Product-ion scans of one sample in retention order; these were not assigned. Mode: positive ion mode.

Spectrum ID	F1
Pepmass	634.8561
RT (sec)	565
226.953 : 100%
200.953 : 21%
158.965 : 13%
430.833 : 9%
372.825 : 9%
327.976 : 8%
227.953 : 7%
265.251 : 7%
263.123 : 7%
599.401 : 7%
261.811 : 7%
337.290 : 7%
563.396 : 7%
263.159 : 7%

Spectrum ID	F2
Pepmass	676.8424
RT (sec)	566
200.952 : 100%
226.953 : 59%
336.926 : 42%
362.935 : 22%
195.094 : 22%
673.506 : 21%
404.920 : 20%
291.156 : 20%
317.224 : 20%
337.937 : 18%
307.133 : 17%
575.453 : 17%
437.184 : 16%
270.977 : 15%

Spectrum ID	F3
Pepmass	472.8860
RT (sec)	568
200.955 : 100%
471.334 : 22%
226.957 : 22%
336.920 : 19%
470.393 : 17%
275.199 : 16%
334.274 : 16%
307.108 : 16%
270.981 : 13%
201.955 : 13%
336.950 : 12%
223.087 : 11%
306.143 : 11%
471.367 : 11%

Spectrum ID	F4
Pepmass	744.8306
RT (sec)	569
336.931 : 100%
200.953 : 60%
404.916 : 36%
393.304 : 22%
185.042 : 18%
384.165 : 18%
379.219 : 17%
270.990 : 17%
362.929 : 16%
338.955 : 15%
353.219 : 15%
115.077 : 15%
158.965 : 15%
405.838 : 15%

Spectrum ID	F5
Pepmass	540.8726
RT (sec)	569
200.954 : 100%
135.001 : 34%
226.948 : 32%
469.342 : 21%
270.990 : 18%
181.086 : 18%
351.172 : 17%
195.013 : 17%
378.968 : 16%
504.812 : 16%
158.961 : 16%
256.269 : 15%
216.933 : 15%
337.074 : 15%

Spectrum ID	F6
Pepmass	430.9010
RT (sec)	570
158.964 : 100%
226.954 : 16%
311.283 : 16%
429.311 : 16%
393.295 : 13%
294.869 : 12%
361.174 : 12%
194.997 : 11%
314.243 : 11%
179.104 : 11%
184.887 : 10%
195.099 : 9%
295.129 : 7%
312.295 : 7%

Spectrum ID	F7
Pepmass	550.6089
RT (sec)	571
158.965 : 100%
305.179 : 90%
286.192 : 89%
263.122 : 78%
515.402 : 76%
208.935 : 71%
153.056 : 68%
347.208 : 68%
548.338 : 68%
226.946 : 65%
200.955 : 62%
347.107 : 62%
419.172 : 61%
416.366 : 56%

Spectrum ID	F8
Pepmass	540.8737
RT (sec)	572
200.953 : 100%
135.006 : 17%
226.953 : 9%
242.938 : 9%
242.870 : 9%
418.313 : 9%
174.955 : 8%
247.103 : 8%
539.329 : 8%
431.270 : 8%
181.027 : 7%
216.924 : 7%
335.220 : 7%
447.210 : 6%

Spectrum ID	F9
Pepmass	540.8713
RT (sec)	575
200.953 : 100%
135.002 : 34%
201.158 : 18%
405.157 : 18%
337.849 : 17%
341.204 : 17%
462.777 : 17%
385.238 : 17%
382.322 : 16%
322.120 : 14%
475.419 : 14%
199.955 : 14%
362.919 : 13%
455.184 : 13%

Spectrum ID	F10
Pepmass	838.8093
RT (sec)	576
226.954 : 100%
362.927 : 65%
430.914 : 55%
498.902 : 43%
294.941 : 22%
465.233 : 18%
158.964 : 17%
542.857 : 17%
363.931 : 16%
366.892 : 15%
530.845 : 14%
268.968 : 13%
566.888 : 13%
635.224 : 13%

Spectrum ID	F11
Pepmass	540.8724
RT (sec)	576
200.954 : 100%
158.968 : 32%
365.201 : 18%
202.994 : 17%
129.987 : 17%
533.457 : 17%
135.005 : 16%
270.989 : 15%
479.336 : 15%
507.269 : 15%
180.963 : 14%
182.892 : 14%
237.114 : 14%
261.102 : 14%

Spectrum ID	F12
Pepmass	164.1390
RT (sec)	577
135.106 : 100%
134.097 : 65%
149.121 : 23%
136.106 : 19%
148.112 : 15%
120.082 : 10%
147.095 : 8%
121.088 : 8%
131.074 : 8%
133.089 : 8%
107.072 : 7%
119.059 : 7%
118.066 : 6%
132.081 : 6%

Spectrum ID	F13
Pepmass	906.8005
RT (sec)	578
430.915 : 100%
362.931 : 56%
498.900 : 43%
226.951 : 34%
566.886 : 26%
239.964 : 19%
498.958 : 18%
431.914 : 18%
286.953 : 17%
227.959 : 17%
460.994 : 17%
446.896 : 16%
378.902 : 16%
481.396 : 15%

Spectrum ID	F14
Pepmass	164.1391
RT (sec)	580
135.105 : 100%
134.096 : 52%
149.119 : 38%
120.081 : 19%
136.107 : 13%
148.117 : 13%
146.097 : 12%
134.121 : 11%
109.086 : 10%
91.059 : 9%
148.070 : 9%
160.119 : 9%
133.075 : 7%
122.097 : 7%

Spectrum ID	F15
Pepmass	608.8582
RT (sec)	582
336.929 : 100%
200.954 : 73%
404.917 : 67%
226.955 : 25%
276.940 : 16%
320.869 : 14%
605.448 : 14%
225.120 : 13%
368.890 : 13%
393.135 : 13%
432.393 : 13%
540.933 : 13%
158.971 : 13%
475.326 : 12%

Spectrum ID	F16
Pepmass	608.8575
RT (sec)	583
200.954 : 100%
226.948 : 36%
336.930 : 30%
235.131 : 17%
108.949 : 16%
249.158 : 15%
359.290 : 15%
573.347 : 14%
135.003 : 14%
255.231 : 14%
293.992 : 13%
285.291 : 13%
129.987 : 12%
153.052 : 12%

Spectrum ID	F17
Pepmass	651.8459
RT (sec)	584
226.955 : 100%
243.943 : 31%
310.931 : 26%
242.939 : 26%
385.224 : 17%
111.118 : 16%
245.078 : 16%
158.967 : 15%
314.982 : 15%
278.183 : 14%
380.955 : 14%
617.403 : 14%
430.902 : 14%
336.923 : 13%

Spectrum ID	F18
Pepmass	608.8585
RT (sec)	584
200.953 : 100%
158.964 : 32%
336.928 : 28%
201.964 : 19%
129.987 : 16%
378.924 : 15%
326.900 : 15%
135.002 : 15%
295.198 : 15%
329.257 : 15%
606.860 : 15%
270.982 : 14%
283.124 : 14%
576.395 : 14%

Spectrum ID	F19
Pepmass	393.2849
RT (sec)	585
349.203 : 100%
135.085 : 93%
149.020 : 92%
391.255 : 85%
107.968 : 75%
333.202 : 75%
293.129 : 72%
325.099 : 72%
346.178 : 68%
199.059 : 62%
277.128 : 62%
377.204 : 60%
277.198 : 55%
158.968 : 47%

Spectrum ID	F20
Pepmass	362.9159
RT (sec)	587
90.979 : 100%
158.965 : 93%
226.951 : 59%
204.082 : 35%
172.030 : 34%
179.118 : 34%
361.318 : 30%
159.968 : 28%
150.057 : 26%
250.195 : 26%
174.085 : 26%
240.060 : 24%
228.961 : 22%
233.120 : 20%

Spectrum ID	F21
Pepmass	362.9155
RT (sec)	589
158.962 : 100%
226.952 : 52%
90.978 : 41%
162.132 : 33%
92.981 : 27%
344.229 : 19%
361.257 : 19%
294.107 : 16%
230.058 : 12%

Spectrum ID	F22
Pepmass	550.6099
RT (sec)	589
461.302 : 100%
417.195 : 87%
266.887 : 81%
236.903 : 78%
240.924 : 78%
476.449 : 74%
280.904 : 72%
279.192 : 69%
216.923 : 67%
280.994 : 67%
475.350 : 67%
141.123 : 60%
184.893 : 60%
162.944 : 58%

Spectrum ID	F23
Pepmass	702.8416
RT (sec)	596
226.952 : 100%
362.926 : 18%
158.966 : 16%
227.955 : 10%
363.932 : 8%
430.916 : 7%
273.103 : 6%
206.122 : 6%
417.925 : 6%
578.358 : 6%
190.924 : 6%
530.285 : 6%
566.241 : 6%
135.054 : 6%

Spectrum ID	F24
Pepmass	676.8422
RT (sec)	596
200.952 : 100%
336.925 : 67%
226.949 : 41%
135.003 : 17%
198.093 : 16%
268.937 : 15%
295.935 : 15%
137.125 : 14%
197.967 : 14%
265.956 : 14%
322.162 : 13%
294.940 : 13%
456.823 : 13%
123.041 : 13%

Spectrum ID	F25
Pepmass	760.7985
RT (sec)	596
226.952 : 100%
352.895 : 41%
420.882 : 35%
158.959 : 31%
634.828 : 27%
336.922 : 19%
506.847 : 19%
549.451 : 19%
465.237 : 18%
135.010 : 18%
353.930 : 18%
391.123 : 16%
442.726 : 16%
200.951 : 16%

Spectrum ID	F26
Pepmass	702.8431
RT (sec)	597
226.953 : 100%
362.924 : 28%
158.966 : 21%
294.937 : 9%
227.955 : 9%
430.917 : 9%
265.955 : 7%
302.218 : 7%
430.977 : 7%
301.892 : 7%
226.894 : 6%
504.947 : 6%
336.935 : 6%
437.201 : 6%

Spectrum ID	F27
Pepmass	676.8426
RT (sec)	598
200.953 : 100%
336.927 : 82%
158.966 : 45%
265.964 : 25%
226.951 : 24%
218.922 : 21%
129.990 : 19%
312.940 : 19%
252.878 : 18%
337.846 : 18%
280.961 : 17%
587.557 : 17%
201.956 : 17%
215.061 : 17%

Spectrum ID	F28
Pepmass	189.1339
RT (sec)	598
134.099 : 100%
149.121 : 72%
173.107 : 26%
147.104 : 17%
159.101 : 17%
171.086 : 15%
145.085 : 14%
174.121 : 14%
135.102 : 13%
117.061 : 13%
150.122 : 13%
119.072 : 13%
91.053 : 12%
160.114 : 10%

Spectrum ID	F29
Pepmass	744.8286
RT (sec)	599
336.929 : 100%
200.954 : 59%
226.953 : 43%
540.807 : 16%
268.944 : 16%
401.935 : 16%
446.894 : 15%
475.286 : 15%
381.306 : 15%
385.231 : 15%
471.346 : 14%
502.152 : 14%
514.961 : 14%
271.000 : 14%

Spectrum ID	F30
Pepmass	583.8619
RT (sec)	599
226.955 : 100%
243.938 : 40%
200.953 : 24%
548.806 : 24%
308.907 : 21%
158.965 : 20%
244.982 : 19%
219.140 : 19%
249.154 : 17%
244.916 : 17%
242.928 : 16%
381.312 : 15%
90.979 : 15%
128.950 : 14%

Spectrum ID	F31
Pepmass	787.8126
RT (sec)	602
226.952 : 100%
447.892 : 22%
378.911 : 20%
404.914 : 19%
430.902 : 19%
200.950 : 15%
270.973 : 15%
123.050 : 15%
158.961 : 14%
227.950 : 14%
242.932 : 13%
333.274 : 13%
184.074 : 13%
412.913 : 13%

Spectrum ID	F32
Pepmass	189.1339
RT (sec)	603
134.098 : 100%
149.119 : 76%
135.099 : 18%
172.100 : 12%
146.100 : 11%
66.897 : 10%
128.968 : 10%
174.121 : 9%
160.121 : 8%
144.082 : 8%
132.081 : 8%
173.107 : 7%
136.130 : 6%
130.958 : 6%

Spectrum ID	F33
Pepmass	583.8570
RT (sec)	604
226.952 : 100%
379.928 : 39%
515.769 : 28%
249.157 : 25%
265.965 : 24%
242.931 : 23%
413.265 : 19%
581.441 : 19%
257.083 : 19%
388.880 : 19%
294.939 : 18%
360.267 : 18%
200.944 : 18%
112.114 : 17%

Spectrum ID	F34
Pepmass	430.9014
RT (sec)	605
158.965 : 100%
226.950 : 71%
429.318 : 16%
90.975 : 13%
184.885 : 13%
159.965 : 12%
129.987 : 11%
226.999 : 11%
150.133 : 10%
220.039 : 10%
232.917 : 9%
295.102 : 9%
428.234 : 9%
285.126 : 8%

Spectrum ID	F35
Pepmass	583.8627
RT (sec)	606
158.965 : 100%
226.953 : 45%
311.947 : 21%
175.037 : 18%
223.965 : 18%
379.188 : 18%
420.886 : 17%
209.076 : 16%
223.099 : 16%
107.965 : 16%
198.960 : 16%
128.952 : 16%
237.112 : 15%
243.954 : 15%

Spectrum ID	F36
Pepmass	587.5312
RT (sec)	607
200.951 : 100%
158.965 : 93%
585.473 : 54%
336.921 : 48%
546.863 : 46%
527.456 : 43%
226.949 : 39%
501.385 : 37%
162.944 : 35%
244.976 : 35%
270.977 : 35%
443.373 : 34%
266.966 : 34%
267.115 : 34%

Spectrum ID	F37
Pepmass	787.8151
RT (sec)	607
226.952 : 100%
378.917 : 35%
243.939 : 30%
447.904 : 28%
158.966 : 26%
310.926 : 25%
294.936 : 25%
362.927 : 24%
165.088 : 21%
515.889 : 20%
292.200 : 19%
446.912 : 19%
311.925 : 19%
514.938 : 19%

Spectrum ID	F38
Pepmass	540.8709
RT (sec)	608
200.952 : 100%
336.930 : 51%
133.982 : 11%
129.984 : 10%
270.977 : 9%
538.588 : 9%
383.897 : 9%
308.908 : 9%
268.937 : 8%
337.939 : 8%
120.984 : 8%
539.332 : 8%
473.327 : 8%
512.664 : 8%

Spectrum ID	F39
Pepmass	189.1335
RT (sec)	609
134.097 : 100%
149.121 : 42%
117.069 : 11%
135.099 : 10%
174.114 : 10%
146.086 : 9%
159.088 : 9%
148.111 : 8%
163.125 : 8%
133.064 : 8%
120.075 : 8%
158.091 : 6%
175.124 : 6%
104.059 : 6%

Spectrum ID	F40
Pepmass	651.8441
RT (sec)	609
226.954 : 100%
175.957 : 22%
200.954 : 19%
310.929 : 18%
582.124 : 15%
311.939 : 15%
243.945 : 15%
244.985 : 14%
216.927 : 13%
106.949 : 13%
488.853 : 13%
648.432 : 13%
207.096 : 13%
491.307 : 13%

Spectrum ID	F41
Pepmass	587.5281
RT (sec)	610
226.955 : 100%
585.880 : 73%
585.678 : 70%
585.484 : 68%
225.108 : 66%
336.924 : 64%
554.364 : 64%
221.113 : 60%
317.168 : 60%
446.775 : 55%
453.217 : 55%
585.418 : 54%
200.950 : 53%
455.308 : 53%

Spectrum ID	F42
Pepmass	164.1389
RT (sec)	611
135.105 : 100%
134.098 : 46%
148.113 : 22%
136.110 : 17%
149.120 : 13%
121.089 : 10%
134.842 : 5%
118.062 : 5%
120.962 : 5%
92.049 : 4%
119.072 : 4%
135.180 : 4%
150.127 : 4%
132.076 : 4%

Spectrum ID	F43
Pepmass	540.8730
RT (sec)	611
200.953 : 100%
226.954 : 17%
202.955 : 14%
463.232 : 14%
290.884 : 13%
539.335 : 13%
135.004 : 12%
211.096 : 12%
539.277 : 12%
201.955 : 11%
405.342 : 11%
129.987 : 11%
351.213 : 11%
132.988 : 11%

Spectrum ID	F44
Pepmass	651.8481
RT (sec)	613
226.952 : 100%
200.947 : 33%
245.111 : 24%
265.964 : 24%
473.771 : 21%
313.192 : 20%
244.968 : 20%
383.178 : 20%
558.817 : 19%
636.720 : 19%
270.973 : 18%
158.967 : 18%
216.926 : 18%
548.338 : 18%

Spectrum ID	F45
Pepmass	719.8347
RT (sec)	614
226.951 : 100%
378.916 : 22%
379.912 : 20%
492.418 : 14%
171.805 : 13%
363.161 : 13%
289.098 : 13%
228.972 : 13%
107.964 : 12%
200.953 : 12%
227.958 : 12%
277.177 : 12%
309.172 : 12%
381.295 : 11%

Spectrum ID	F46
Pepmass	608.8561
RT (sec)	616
200.952 : 100%
226.951 : 33%
336.926 : 21%
249.179 : 11%
123.044 : 10%
135.000 : 8%
556.825 : 8%
472.867 : 8%
339.178 : 8%
251.128 : 7%
351.165 : 7%
158.970 : 6%
265.961 : 6%
323.934 : 6%

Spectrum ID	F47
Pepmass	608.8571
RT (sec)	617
200.953 : 100%
606.427 : 11%
226.955 : 10%
336.933 : 10%
158.962 : 9%
129.986 : 9%
336.844 : 9%
265.969 : 9%
270.979 : 8%
471.328 : 8%
197.976 : 8%
522.311 : 8%
539.469 : 7%
112.125 : 7%

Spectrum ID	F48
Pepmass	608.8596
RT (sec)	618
200.954 : 100%
265.964 : 17%
226.952 : 17%
336.925 : 16%
294.954 : 14%
135.004 : 12%
391.293 : 11%
606.427 : 11%
378.909 : 11%
243.948 : 10%
434.907 : 10%
129.987 : 9%
262.903 : 9%
448.268 : 9%

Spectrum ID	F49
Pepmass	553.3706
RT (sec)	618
551.633 : 100%
550.627 : 67%
313.179 : 41%
216.922 : 34%
226.954 : 32%
418.903 : 28%
289.122 : 26%
175.954 : 25%
551.338 : 25%
249.154 : 24%
263.199 : 24%
309.169 : 24%
104.992 : 23%
381.190 : 23%

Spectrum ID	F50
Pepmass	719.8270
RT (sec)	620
226.950 : 100%
378.906 : 37%
294.937 : 34%
446.904 : 28%
243.939 : 25%
158.967 : 21%
256.967 : 19%
380.829 : 19%
717.573 : 18%
454.169 : 17%
265.958 : 16%
553.809 : 16%
686.442 : 16%
255.931 : 15%

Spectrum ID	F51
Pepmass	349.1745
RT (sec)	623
145.027 : 100%
347.164 : 91%
129.987 : 85%
207.130 : 85%
333.172 : 75%
130.999 : 69%
347.208 : 53%
107.048 : 40%

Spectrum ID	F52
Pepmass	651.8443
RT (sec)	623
226.953 : 100%
243.941 : 28%
649.480 : 21%
310.937 : 18%
649.439 : 17%
588.488 : 16%
174.936 : 16%
363.928 : 15%
490.914 : 15%
200.952 : 14%
294.948 : 14%
455.188 : 14%
311.923 : 14%
348.299 : 13%

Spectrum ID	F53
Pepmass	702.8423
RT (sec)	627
226.953 : 100%
362.926 : 27%
158.965 : 21%
294.942 : 17%
430.918 : 15%
227.952 : 10%
363.928 : 8%
199.002 : 8%
566.897 : 7%
180.078 : 7%
431.921 : 7%
475.429 : 7%
502.870 : 6%
464.835 : 6%

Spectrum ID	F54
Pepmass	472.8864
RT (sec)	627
200.956 : 100%
135.004 : 24%
132.988 : 19%
158.967 : 17%
181.049 : 17%
184.885 : 16%
150.126 : 16%
471.328 : 15%
471.363 : 14%
266.988 : 13%
226.948 : 13%
285.129 : 13%
129.989 : 12%
312.879 : 11%

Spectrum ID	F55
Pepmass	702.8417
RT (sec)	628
226.952 : 100%
294.942 : 19%
158.966 : 14%
362.929 : 13%
430.915 : 10%
566.891 : 9%
463.205 : 7%
236.181 : 6%
362.976 : 6%
265.945 : 6%
414.151 : 6%
498.949 : 6%
227.955 : 5%
498.891 : 5%

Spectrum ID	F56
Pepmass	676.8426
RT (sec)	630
200.954 : 100%
336.921 : 73%
226.954 : 29%
513.543 : 26%
270.972 : 23%
343.229 : 19%
305.249 : 18%
375.134 : 17%
542.242 : 17%
310.921 : 17%
193.095 : 16%
446.904 : 16%
447.894 : 16%
265.967 : 15%

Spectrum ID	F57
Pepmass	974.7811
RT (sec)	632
430.915 : 100%
226.952 : 92%
566.885 : 47%
567.900 : 40%
498.894 : 38%
158.964 : 37%
294.942 : 33%
362.930 : 29%
634.878 : 28%
827.595 : 20%
773.755 : 19%
129.985 : 18%
321.135 : 18%
438.188 : 17%

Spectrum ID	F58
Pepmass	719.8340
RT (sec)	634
226.952 : 100%
379.931 : 46%
362.925 : 43%
362.961 : 19%
158.968 : 19%
215.125 : 19%
587.498 : 18%
336.929 : 18%
200.951 : 17%
446.853 : 17%
540.884 : 17%
447.911 : 16%
243.940 : 16%
397.232 : 16%

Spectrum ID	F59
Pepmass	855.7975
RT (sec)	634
226.952 : 100%
362.932 : 63%
447.899 : 47%
200.964 : 29%
243.932 : 23%
511.946 : 22%
650.864 : 20%
584.881 : 19%
579.359 : 19%
200.944 : 19%
430.913 : 19%
514.963 : 18%
722.807 : 18%
725.425 : 18%

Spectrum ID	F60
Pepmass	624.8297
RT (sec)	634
226.954 : 100%
216.924 : 59%
200.952 : 45%
158.962 : 27%
179.115 : 23%
155.057 : 23%
298.918 : 23%
362.918 : 22%
282.955 : 20%
218.928 : 19%
217.945 : 18%
430.919 : 18%
352.895 : 16%
285.139 : 16%

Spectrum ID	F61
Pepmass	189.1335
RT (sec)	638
149.119 : 100%
134.096 : 73%
160.119 : 21%
141.056 : 19%
174.119 : 18%
121.082 : 18%
94.062 : 17%
133.086 : 17%
117.054 : 17%
159.094 : 17%
160.115 : 16%
173.105 : 15%
122.942 : 12%
118.967 : 12%

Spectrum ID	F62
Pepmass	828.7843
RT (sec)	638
226.951 : 100%
420.882 : 23%
158.976 : 21%
267.156 : 17%
362.748 : 17%
442.299 : 17%
825.676 : 16%
337.226 : 16%
295.933 : 15%
354.884 : 15%
430.919 : 15%
421.881 : 14%
558.867 : 14%
216.919 : 14%

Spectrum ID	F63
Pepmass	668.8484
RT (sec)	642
226.950 : 100%
158.966 : 43%
430.917 : 24%
294.951 : 21%
200.950 : 21%
563.372 : 19%
329.245 : 19%
388.876 : 18%
509.096 : 17%
297.088 : 17%
311.290 : 17%
394.876 : 17%
473.443 : 17%
518.887 : 17%

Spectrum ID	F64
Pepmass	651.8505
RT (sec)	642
226.954 : 100%
158.968 : 31%
362.930 : 23%
399.278 : 19%
310.907 : 18%
328.921 : 18%
243.945 : 18%
265.966 : 18%
305.325 : 18%
401.927 : 18%
242.920 : 17%
463.304 : 17%
469.938 : 17%
107.970 : 17%

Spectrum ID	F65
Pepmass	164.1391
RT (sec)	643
135.105 : 100%
134.098 : 62%
148.113 : 24%
120.081 : 24%
121.087 : 22%
149.120 : 11%
136.105 : 9%
106.066 : 9%
107.076 : 8%
119.077 : 7%
94.066 : 6%
104.103 : 5%
132.083 : 5%
115.054 : 5%

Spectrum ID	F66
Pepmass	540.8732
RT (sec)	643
200.953 : 100%
135.008 : 27%
158.964 : 21%
226.957 : 19%
270.988 : 19%
195.141 : 18%
281.098 : 16%
197.978 : 15%
199.140 : 14%
294.938 : 14%
186.885 : 13%
272.292 : 13%
265.955 : 11%
308.212 : 11%

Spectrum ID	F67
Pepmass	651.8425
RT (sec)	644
226.952 : 100%
107.972 : 16%
205.079 : 15%
240.976 : 14%
638.793 : 14%
158.965 : 13%
149.137 : 13%
265.965 : 12%
310.932 : 12%
568.894 : 12%
577.327 : 12%
397.225 : 12%
444.938 : 12%
564.355 : 12%

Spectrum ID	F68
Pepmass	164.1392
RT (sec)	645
135.104 : 100%
134.098 : 99%
149.121 : 20%
121.088 : 17%
148.115 : 14%
136.111 : 10%
115.056 : 10%
116.053 : 9%
137.112 : 7%
122.092 : 7%
120.081 : 7%
106.067 : 6%
94.062 : 6%
146.102 : 5%

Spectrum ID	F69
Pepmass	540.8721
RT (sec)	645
200.953 : 100%
135.002 : 46%
158.966 : 40%
271.016 : 20%
524.853 : 20%
268.082 : 19%
197.073 : 18%
198.983 : 17%
226.953 : 17%
129.992 : 13%
346.901 : 13%
279.186 : 13%
539.331 : 13%
319.159 : 13%

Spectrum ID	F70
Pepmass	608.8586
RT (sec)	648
200.953 : 100%
158.962 : 22%
135.034 : 13%
152.167 : 12%
129.989 : 11%
226.953 : 11%
306.788 : 11%
163.949 : 11%
336.930 : 11%
172.067 : 11%
270.983 : 11%
404.926 : 10%
132.986 : 10%
430.924 : 10%

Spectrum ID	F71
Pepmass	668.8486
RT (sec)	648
226.952 : 100%
430.918 : 35%
158.964 : 33%
362.926 : 29%
242.927 : 21%
200.954 : 19%
665.607 : 17%
566.893 : 16%
306.154 : 14%
336.917 : 14%
311.927 : 13%
333.285 : 13%
638.849 : 13%
643.758 : 13%

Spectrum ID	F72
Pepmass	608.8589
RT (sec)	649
200.952 : 100%
336.927 : 31%
226.951 : 27%
132.988 : 22%
270.983 : 15%
605.898 : 14%
243.935 : 14%
283.263 : 13%
129.989 : 12%
175.034 : 11%
590.783 : 11%
126.098 : 11%
331.213 : 11%
230.931 : 11%

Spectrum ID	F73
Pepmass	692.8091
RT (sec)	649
226.950 : 100%
216.925 : 34%
200.951 : 28%
284.916 : 21%
430.938 : 20%
107.964 : 20%
617.395 : 18%
362.929 : 17%
352.898 : 15%
298.912 : 15%
366.906 : 15%
270.980 : 14%
140.958 : 14%
434.890 : 14%

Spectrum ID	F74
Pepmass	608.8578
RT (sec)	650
200.952 : 100%
336.930 : 50%
158.963 : 25%
305.182 : 22%
202.959 : 22%
243.938 : 18%
226.952 : 18%
331.253 : 17%
379.917 : 17%
541.421 : 17%
323.303 : 16%
112.087 : 16%
380.868 : 16%
227.953 : 15%

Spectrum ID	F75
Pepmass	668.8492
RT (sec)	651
226.953 : 100%
430.919 : 32%
270.983 : 24%
329.184 : 23%
218.804 : 20%
603.514 : 19%
398.073 : 18%
258.921 : 17%
177.051 : 17%
394.882 : 17%
362.924 : 16%
158.966 : 16%
336.919 : 16%
519.000 : 16%

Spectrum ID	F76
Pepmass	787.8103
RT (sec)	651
226.952 : 100%
158.964 : 70%
430.913 : 37%
378.926 : 34%
362.924 : 32%
447.898 : 24%
197.976 : 22%
265.963 : 20%
540.877 : 19%
311.927 : 19%
450.415 : 18%
106.951 : 18%
206.832 : 17%
462.884 : 16%

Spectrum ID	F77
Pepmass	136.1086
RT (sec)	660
121.089 : 100%
120.081 : 61%
106.067 : 36%
136.112 : 34%
134.099 : 22%
122.091 : 20%
107.072 : 8%
91.056 : 8%
104.056 : 5%
123.093 : 5%
93.072 : 5%
132.078 : 5%
115.056 : 5%
124.075 : 4%

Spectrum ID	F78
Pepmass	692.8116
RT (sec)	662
226.951 : 100%
420.890 : 56%
354.896 : 50%
421.906 : 42%
488.888 : 39%
158.969 : 38%
242.936 : 31%
362.933 : 28%
294.940 : 26%
265.957 : 26%
352.896 : 26%
174.969 : 25%
490.866 : 24%
691.224 : 24%

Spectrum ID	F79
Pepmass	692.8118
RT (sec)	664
226.952 : 100%
158.962 : 50%
216.924 : 39%
200.951 : 32%
362.926 : 27%
212.103 : 22%
442.254 : 20%
181.089 : 19%
453.368 : 18%
294.951 : 18%
353.062 : 17%
218.122 : 17%
566.906 : 17%
216.865 : 16%

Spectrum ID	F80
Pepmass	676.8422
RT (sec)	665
200.953 : 100%
336.930 : 60%
226.951 : 46%
268.936 : 28%
270.977 : 24%
158.962 : 23%
265.961 : 19%
417.316 : 19%
404.911 : 18%
362.938 : 17%
390.333 : 16%
268.960 : 15%
228.957 : 14%
674.610 : 14%

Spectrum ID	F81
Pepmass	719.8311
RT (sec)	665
226.954 : 100%
158.963 : 55%
200.953 : 40%
362.934 : 27%
294.933 : 24%
717.561 : 19%
129.989 : 18%
311.933 : 17%
242.842 : 16%
337.925 : 16%
401.930 : 16%
447.893 : 15%
519.820 : 15%
333.244 : 15%

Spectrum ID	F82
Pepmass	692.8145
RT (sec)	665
226.952 : 100%
216.925 : 41%
158.966 : 33%
270.976 : 29%
218.919 : 28%
352.904 : 27%
294.938 : 24%
362.922 : 24%
353.920 : 20%
281.928 : 19%
121.100 : 18%
430.919 : 18%
394.895 : 18%
540.911 : 18%

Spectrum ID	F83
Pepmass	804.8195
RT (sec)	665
226.953 : 100%
430.917 : 66%
598.927 : 34%
158.962 : 33%
362.937 : 31%
395.904 : 24%
599.984 : 23%
378.924 : 23%
268.965 : 22%
666.827 : 22%
608.879 : 22%
752.790 : 21%
566.886 : 21%
357.164 : 20%

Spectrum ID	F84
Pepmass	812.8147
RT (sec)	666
226.951 : 100%
472.892 : 59%
150.132 : 38%
498.903 : 30%
540.910 : 28%
362.926 : 27%
401.940 : 25%
381.295 : 22%
216.924 : 20%
626.378 : 20%
333.949 : 19%
475.914 : 19%
582.953 : 19%
583.866 : 19%

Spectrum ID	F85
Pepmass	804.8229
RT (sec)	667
226.950 : 100%
430.911 : 25%
801.676 : 23%
362.927 : 22%
668.849 : 19%
158.963 : 17%
221.109 : 17%
531.880 : 17%
491.434 : 16%
529.750 : 16%
540.893 : 16%
736.341 : 16%
282.985 : 15%
530.905 : 15%

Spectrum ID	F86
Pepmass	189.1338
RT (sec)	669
134.097 : 100%
149.120 : 34%
150.121 : 33%
174.121 : 22%
135.102 : 18%
173.130 : 16%
151.132 : 14%
175.123 : 12%
144.090 : 12%
120.966 : 12%
148.110 : 11%
106.068 : 10%
171.967 : 9%
150.099 : 7%

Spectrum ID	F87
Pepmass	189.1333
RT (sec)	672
134.097 : 100%
149.120 : 58%
173.102 : 30%
159.091 : 19%
151.125 : 16%
135.100 : 14%
120.962 : 13%
172.104 : 13%
131.076 : 12%
93.071 : 12%
119.072 : 12%
80.052 : 12%
106.904 : 11%
106.066 : 11%

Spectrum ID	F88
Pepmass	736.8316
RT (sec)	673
226.949 : 100%
158.966 : 36%
362.918 : 34%
430.919 : 26%
363.928 : 22%
498.944 : 22%
734.533 : 22%
227.957 : 21%
310.910 : 21%
431.923 : 21%
582.866 : 20%
228.948 : 20%
336.928 : 19%
408.890 : 19%

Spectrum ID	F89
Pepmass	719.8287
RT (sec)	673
226.954 : 100%
243.942 : 36%
158.962 : 33%
200.958 : 23%
336.925 : 22%
362.928 : 22%
473.897 : 22%
649.570 : 22%
109.102 : 20%
378.910 : 20%
379.910 : 20%
326.920 : 19%
420.894 : 19%
650.915 : 18%

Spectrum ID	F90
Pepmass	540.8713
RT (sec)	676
200.955 : 100%
158.963 : 28%
129.987 : 22%
135.004 : 16%
247.132 : 13%
403.180 : 13%
508.279 : 13%
227.956 : 13%
265.958 : 13%
226.952 : 12%
455.239 : 12%
358.874 : 12%
197.970 : 12%
140.955 : 12%

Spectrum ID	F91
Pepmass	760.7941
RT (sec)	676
226.952 : 100%
362.929 : 52%
158.964 : 30%
420.881 : 27%
421.012 : 27%
352.903 : 26%
216.925 : 23%
336.931 : 23%
404.912 : 22%
758.069 : 18%
218.924 : 17%
294.933 : 17%
132.990 : 17%
219.918 : 16%

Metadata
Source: Acropora yongei
MS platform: maXis
Material: coral tissue extract
Method: C18 UPLC, positive ESI, maXis Q-TOF
Extract: 70% methanol
Study: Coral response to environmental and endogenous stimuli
